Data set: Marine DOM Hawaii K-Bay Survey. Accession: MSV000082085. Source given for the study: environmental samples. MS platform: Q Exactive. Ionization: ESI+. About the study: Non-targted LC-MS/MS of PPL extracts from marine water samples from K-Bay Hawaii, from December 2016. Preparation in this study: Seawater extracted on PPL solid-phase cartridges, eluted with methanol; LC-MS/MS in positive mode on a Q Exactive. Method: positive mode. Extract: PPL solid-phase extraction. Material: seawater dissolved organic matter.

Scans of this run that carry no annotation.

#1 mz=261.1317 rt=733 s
```text
261.131, 100%
107.967, 9%
221.163, 2%
245.154, 1%
139.011, 1%
156.089, 1%
90.977, 1%
152.961, 1%
86.052, 1%
87.030, 1%
```

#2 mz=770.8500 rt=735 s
```text
226.952, 100%
158.964, 53%
90.977, 33%
362.927, 22%
430.914, 11%
294.938, 4%
227.955, 3%
```

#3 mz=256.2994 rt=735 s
```text
256.300, 100%
80.948, 4%
87.977, 3%
120.987, 3%
104.008, 3%
129.987, 3%
239.149, 1%
90.977, 1%
89.060, 1%
90.110, 1%
```

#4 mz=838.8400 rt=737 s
```text
226.952, 100%
158.964, 46%
90.977, 29%
362.927, 24%
430.914, 18%
294.938, 5%
87.044, 4%
227.955, 4%
498.903, 2%
```

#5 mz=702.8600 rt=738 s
```text
226.952, 100%
158.964, 48%
90.977, 39%
362.927, 20%
294.938, 5%
430.915, 5%
227.955, 4%
87.044, 2%
```

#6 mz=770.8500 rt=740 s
```text
226.952, 100%
158.964, 47%
90.977, 35%
362.927, 25%
430.914, 10%
294.938, 5%
227.955, 4%
```

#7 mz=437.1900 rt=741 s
```text
437.193, 100%
90.977, 18%
107.967, 17%
80.948, 13%
216.923, 12%
147.014, 12%
233.026, 5%
104.008, 4%
89.060, 4%
226.951, 3%
243.942, 3%
87.978, 3%
125.151, 2%
108.985, 2%
158.964, 2%
122.880, 2%
```

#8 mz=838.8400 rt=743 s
```text
226.952, 100%
158.964, 42%
90.977, 26%
362.927, 24%
430.913, 21%
294.939, 5%
227.955, 4%
87.044, 4%
498.901, 3%
363.932, 2%
```

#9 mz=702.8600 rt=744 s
```text
226.952, 100%
158.964, 52%
90.977, 39%
362.927, 20%
294.938, 6%
430.915, 5%
227.955, 4%
87.044, 2%
```

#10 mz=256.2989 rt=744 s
```text
256.300, 100%
120.987, 4%
87.977, 4%
80.948, 3%
129.988, 1%
91.929, 1%
122.005, 1%
235.186, 1%
104.008, 1%
89.060, 1%
150.061, 1%
```

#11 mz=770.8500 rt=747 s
```text
226.952, 100%
158.964, 44%
90.977, 31%
362.927, 24%
430.914, 10%
294.938, 4%
227.955, 4%
```

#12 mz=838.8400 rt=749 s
```text
226.952, 100%
158.964, 44%
90.977, 31%
362.926, 28%
430.914, 21%
294.938, 5%
87.044, 4%
227.955, 4%
771.502, 3%
363.929, 2%
```

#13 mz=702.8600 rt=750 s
```text
226.952, 100%
158.964, 50%
90.977, 38%
362.926, 18%
430.914, 6%
294.939, 5%
227.955, 4%
87.044, 2%
```

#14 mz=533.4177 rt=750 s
```text
533.417, 100%
90.976, 14%
107.967, 12%
158.964, 7%
243.941, 7%
226.951, 6%
162.997, 2%
91.928, 2%
273.201, 2%
449.383, 2%
408.444, 2%
80.107, 2%
102.910, 2%
```

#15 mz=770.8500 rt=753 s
```text
226.952, 100%
158.964, 55%
90.977, 38%
362.926, 23%
430.913, 11%
294.938, 5%
227.956, 3%
```

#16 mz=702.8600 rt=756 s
```text
226.952, 100%
158.964, 51%
90.977, 36%
362.926, 19%
430.912, 5%
294.939, 5%
87.044, 4%
227.955, 3%
```

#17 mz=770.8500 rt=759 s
```text
226.952, 100%
158.964, 50%
90.977, 32%
362.926, 23%
430.914, 11%
294.939, 6%
227.955, 3%
```

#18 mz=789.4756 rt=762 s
```text
563.465, 100%
721.486, 61%
564.468, 49%
722.490, 41%
469.276, 16%
325.235, 12%
493.279, 9%
353.267, 7%
789.478, 7%
226.951, 7%
551.247, 6%
579.282, 6%
87.044, 5%
470.281, 5%
158.964, 4%
90.977, 4%
519.261, 3%
285.241, 2%
230.994, 2%
```

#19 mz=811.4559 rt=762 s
```text
811.461, 100%
583.253, 32%
555.221, 32%
329.027, 22%
270.985, 17%
584.256, 13%
556.225, 8%
87.044, 8%
273.180, 4%
288.998, 4%
301.211, 3%
228.975, 2%
330.031, 2%
198.964, 2%
286.980, 2%
90.977, 1%
91.926, 1%
129.987, 1%
313.274, 1%
158.963, 1%
226.952, 1%
314.278, 1%
```

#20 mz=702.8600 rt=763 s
```text
226.952, 100%
158.964, 54%
90.977, 41%
362.926, 19%
87.044, 5%
430.913, 5%
294.938, 5%
227.955, 5%
```

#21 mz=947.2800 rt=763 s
```text
811.461, 100%
812.468, 36%
583.254, 31%
505.399, 24%
555.220, 8%
226.952, 8%
329.028, 8%
270.985, 7%
584.256, 5%
148.926, 5%
870.521, 5%
260.748, 4%
609.055, 4%
420.169, 4%
198.965, 4%
129.150, 4%
181.156, 4%
106.130, 4%
97.061, 4%
```

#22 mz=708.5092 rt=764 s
```text
495.266, 100%
439.203, 57%
551.329, 50%
607.392, 47%
496.269, 36%
663.454, 35%
383.141, 28%
608.395, 24%
552.332, 20%
664.459, 20%
440.207, 16%
327.078, 9%
384.143, 8%
497.271, 3%
328.081, 2%
```

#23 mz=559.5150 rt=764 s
```text
559.518, 100%
519.260, 34%
135.003, 1%
90.977, 1%
493.279, 1%
158.964, 1%
82.945, 1%
547.004, 1%
```

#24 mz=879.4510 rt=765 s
```text
811.461, 100%
812.467, 57%
583.252, 34%
555.220, 26%
329.028, 16%
584.257, 13%
270.986, 12%
285.243, 9%
556.227, 9%
521.456, 5%
311.257, 5%
90.977, 3%
217.105, 3%
577.743, 3%
226.952, 2%
387.462, 2%
141.845, 2%
357.155, 2%
```

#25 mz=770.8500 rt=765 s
```text
226.952, 100%
158.964, 50%
90.977, 39%
362.927, 25%
430.913, 13%
294.939, 5%
227.955, 5%
109.076, 4%
110.071, 2%
```

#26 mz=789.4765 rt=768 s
```text
563.464, 100%
564.468, 44%
325.234, 11%
127.087, 9%
353.267, 9%
789.479, 7%
551.248, 5%
579.283, 5%
226.951, 5%
519.260, 5%
124.087, 4%
126.102, 4%
90.977, 4%
249.004, 3%
87.044, 2%
```

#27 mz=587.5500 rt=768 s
```text
587.548, 100%
519.261, 39%
520.264, 28%
216.923, 6%
90.977, 5%
226.952, 4%
158.964, 3%
162.997, 2%
80.948, 2%
87.044, 2%
307.041, 1%
412.039, 1%
523.292, 1%
132.103, 1%
```

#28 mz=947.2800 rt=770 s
```text
811.463, 100%
812.461, 39%
583.251, 19%
505.399, 17%
555.218, 16%
226.951, 11%
158.964, 8%
329.026, 7%
148.926, 7%
90.977, 6%
345.022, 6%
506.398, 6%
270.986, 5%
452.084, 4%
402.406, 4%
556.223, 4%
179.132, 4%
301.211, 4%
491.480, 3%
146.872, 3%
```

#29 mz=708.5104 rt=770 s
```text
495.266, 100%
439.203, 56%
607.391, 53%
551.329, 52%
496.269, 36%
663.454, 35%
383.140, 30%
608.394, 27%
664.457, 26%
552.332, 21%
440.207, 17%
327.078, 14%
384.144, 9%
328.081, 3%
226.952, 2%
```

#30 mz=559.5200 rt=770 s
```text
559.517, 100%
519.261, 19%
226.951, 2%
90.977, 2%
135.003, 1%
227.956, 1%
218.921, 1%
309.768, 1%
457.212, 1%
82.945, 1%
89.934, 1%
```

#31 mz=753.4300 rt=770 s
```text
685.435, 100%
686.439, 55%
87.044, 21%
90.977, 5%
91.927, 5%
226.951, 5%
```

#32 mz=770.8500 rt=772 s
```text
226.952, 100%
158.964, 50%
90.977, 35%
362.926, 22%
430.914, 11%
227.954, 5%
294.939, 4%
```

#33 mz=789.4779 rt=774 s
```text
563.465, 100%
564.469, 46%
325.234, 10%
789.473, 10%
226.952, 9%
353.266, 7%
551.249, 6%
579.283, 6%
87.044, 4%
158.964, 4%
90.977, 2%
```

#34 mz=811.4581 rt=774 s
```text
811.461, 100%
555.221, 34%
583.252, 34%
329.028, 23%
270.985, 13%
584.255, 11%
87.044, 7%
556.225, 6%
273.180, 5%
198.965, 4%
288.997, 4%
91.926, 2%
226.951, 2%
286.980, 2%
551.493, 1%
313.274, 1%
158.964, 1%
752.260, 1%
330.028, 1%
301.212, 1%
712.357, 1%
```

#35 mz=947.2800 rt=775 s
```text
811.465, 100%
812.468, 57%
505.401, 44%
583.249, 26%
226.952, 25%
555.218, 22%
506.404, 10%
91.926, 9%
270.987, 8%
158.965, 8%
540.663, 6%
148.926, 6%
345.026, 5%
90.977, 5%
387.850, 5%
86.063, 5%
```

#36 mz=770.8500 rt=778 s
```text
226.952, 100%
158.964, 46%
90.977, 37%
362.926, 23%
430.914, 11%
227.955, 5%
294.938, 4%
```

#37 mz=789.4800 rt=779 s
```text
563.465, 100%
564.468, 45%
226.951, 13%
325.235, 10%
551.249, 8%
353.266, 7%
158.964, 7%
789.474, 6%
90.977, 6%
87.044, 6%
579.279, 4%
91.925, 3%
341.054, 2%
230.993, 2%
```

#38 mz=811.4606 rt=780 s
```text
811.461, 100%
583.252, 34%
555.221, 27%
329.028, 19%
270.985, 13%
584.256, 11%
87.044, 10%
556.224, 6%
301.210, 5%
226.952, 3%
288.997, 2%
273.180, 2%
91.925, 2%
228.973, 1%
282.172, 1%
474.559, 1%
416.390, 1%
545.778, 1%
252.284, 1%
```

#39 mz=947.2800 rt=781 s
```text
811.459, 100%
505.399, 63%
812.458, 45%
226.952, 27%
555.221, 23%
506.406, 19%
90.977, 12%
583.251, 12%
158.964, 11%
270.985, 9%
91.926, 8%
601.294, 8%
329.026, 7%
517.961, 7%
265.961, 6%
78.954, 5%
187.858, 5%
```

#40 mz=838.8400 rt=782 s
```text
226.952, 100%
158.964, 44%
90.977, 31%
362.926, 25%
430.914, 21%
294.938, 5%
227.955, 4%
498.900, 3%
431.916, 3%
87.044, 2%
```

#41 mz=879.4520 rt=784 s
```text
226.952, 100%
90.977, 60%
158.964, 52%
811.463, 27%
242.926, 21%
362.926, 16%
812.464, 15%
200.952, 12%
106.951, 10%
430.915, 10%
583.252, 8%
174.938, 8%
306.894, 5%
555.221, 4%
270.986, 4%
336.926, 4%
329.029, 4%
227.956, 2%
```

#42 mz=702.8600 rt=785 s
```text
226.952, 100%
158.964, 46%
90.977, 35%
362.926, 21%
430.914, 6%
294.938, 6%
227.955, 4%
```

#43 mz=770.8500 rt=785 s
```text
226.952, 100%
158.964, 38%
90.977, 32%
362.926, 27%
430.914, 13%
294.938, 6%
227.955, 4%
288.921, 2%
350.893, 2%
220.934, 2%
```

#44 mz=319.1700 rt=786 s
```text
319.166, 100%
254.922, 24%
226.928, 12%
84.960, 8%
272.904, 7%
228.910, 7%
272.855, 6%
254.894, 6%
210.898, 4%
255.875, 4%
273.859, 4%
216.914, 3%
80.948, 3%
198.904, 3%
254.844, 3%
244.938, 3%
272.932, 3%
274.855, 2%
244.860, 2%
255.896, 2%
298.893, 2%
90.977, 2%
```

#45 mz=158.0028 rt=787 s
```text
125.002, 100%
106.992, 49%
97.008, 42%
78.997, 12%
148.018, 4%
128.950, 3%
130.008, 3%
146.961, 2%
```

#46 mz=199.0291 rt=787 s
```text
125.002, 100%
106.992, 51%
158.003, 49%
176.013, 27%
97.008, 17%
128.951, 16%
146.961, 10%
135.945, 6%
78.997, 6%
158.961, 5%
148.018, 4%
153.956, 4%
159.006, 3%
88.968, 3%
130.008, 3%
```

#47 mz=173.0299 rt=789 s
```text
150.014, 100%
122.019, 67%
132.003, 24%
99.003, 12%
151.018, 4%
173.030, 4%
104.008, 2%
97.008, 2%
```

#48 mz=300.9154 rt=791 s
```text
237.909, 100%
236.950, 93%
208.955, 43%
255.918, 19%
236.922, 18%
272.943, 18%
84.960, 16%
237.935, 16%
254.961, 15%
226.966, 13%
219.898, 12%
278.902, 8%
218.939, 8%
254.932, 8%
190.944, 7%
244.948, 7%
224.899, 6%
260.952, 6%
140.068, 6%
261.185, 5%
260.926, 5%
208.926, 4%
```

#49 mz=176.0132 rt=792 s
```text
125.003, 100%
106.992, 44%
158.003, 24%
97.008, 24%
128.951, 15%
176.013, 14%
146.961, 11%
148.018, 9%
166.029, 9%
135.945, 6%
78.997, 6%
149.023, 6%
153.956, 5%
84.960, 4%
88.969, 3%
130.008, 3%
125.961, 3%
138.034, 2%
```

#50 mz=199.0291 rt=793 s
```text
125.003, 100%
158.003, 49%
106.992, 49%
128.951, 43%
146.961, 27%
176.013, 27%
97.008, 16%
135.945, 15%
158.961, 14%
153.956, 9%
88.968, 7%
176.970, 5%
78.997, 5%
125.961, 5%
107.950, 4%
114.971, 4%
148.018, 3%
159.006, 3%
130.008, 2%
90.948, 2%
```

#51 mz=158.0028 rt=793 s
```text
125.002, 100%
106.992, 51%
97.008, 41%
78.997, 13%
128.951, 11%
146.961, 7%
135.945, 5%
153.956, 4%
148.018, 3%
125.961, 2%
90.948, 2%
```

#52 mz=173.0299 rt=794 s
```text
150.014, 100%
122.019, 62%
132.004, 22%
99.003, 11%
151.018, 4%
173.030, 3%
97.008, 3%
148.977, 2%
104.009, 2%
```

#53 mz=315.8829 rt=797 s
```text
210.951, 100%
248.900, 86%
251.914, 78%
266.911, 54%
84.960, 52%
228.962, 40%
287.885, 36%
274.937, 31%
270.906, 26%
293.897, 24%
252.896, 21%
250.937, 13%
252.921, 13%
90.977, 12%
211.919, 12%
275.890, 12%
315.885, 12%
220.905, 11%
252.872, 10%
183.924, 10%
235.892, 9%
192.911, 8%
```

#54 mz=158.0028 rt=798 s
```text
125.002, 100%
106.992, 49%
97.008, 42%
128.950, 16%
78.997, 12%
146.961, 11%
135.945, 8%
153.956, 6%
125.961, 4%
90.948, 4%
148.018, 3%
88.968, 3%
107.950, 3%
```

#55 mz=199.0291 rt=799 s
```text
125.002, 100%
128.951, 67%
106.992, 52%
158.003, 51%
146.961, 44%
176.013, 29%
135.945, 24%
158.961, 23%
97.008, 16%
153.956, 15%
88.968, 12%
176.970, 9%
125.961, 8%
107.950, 7%
114.971, 6%
78.997, 5%
90.948, 3%
148.018, 3%
159.006, 3%
169.977, 2%
```

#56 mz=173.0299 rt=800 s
```text
150.014, 100%
122.019, 61%
132.004, 23%
99.003, 11%
151.018, 5%
148.977, 3%
173.030, 3%
97.008, 2%
130.966, 2%
149.981, 2%
```

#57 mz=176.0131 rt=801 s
```text
125.002, 100%
106.992, 45%
128.951, 27%
158.003, 25%
97.008, 24%
146.961, 18%
176.013, 15%
135.945, 11%
153.956, 8%
149.023, 6%
148.018, 6%
78.997, 5%
88.968, 5%
125.961, 4%
166.029, 4%
107.950, 4%
158.961, 3%
130.008, 3%
90.948, 2%
114.972, 2%
```

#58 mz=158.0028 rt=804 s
```text
125.002, 100%
106.992, 48%
97.008, 41%
128.951, 22%
146.961, 14%
78.997, 11%
135.945, 11%
153.956, 8%
125.961, 5%
90.948, 5%
88.968, 4%
107.950, 4%
148.018, 3%
```

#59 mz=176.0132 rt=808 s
```text
125.002, 100%
106.992, 46%
128.951, 33%
158.003, 25%
97.008, 23%
146.961, 23%
176.013, 16%
135.945, 14%
153.956, 11%
88.968, 7%
78.997, 6%
149.023, 6%
125.961, 5%
148.018, 5%
158.961, 4%
107.950, 4%
90.948, 3%
114.971, 3%
130.008, 2%
166.029, 2%
```

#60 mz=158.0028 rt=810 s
```text
125.002, 100%
106.992, 48%
97.008, 42%
128.951, 24%
146.961, 16%
135.945, 11%
78.997, 11%
153.956, 8%
90.948, 5%
125.961, 5%
88.968, 4%
107.950, 4%
148.018, 2%
114.971, 2%
```
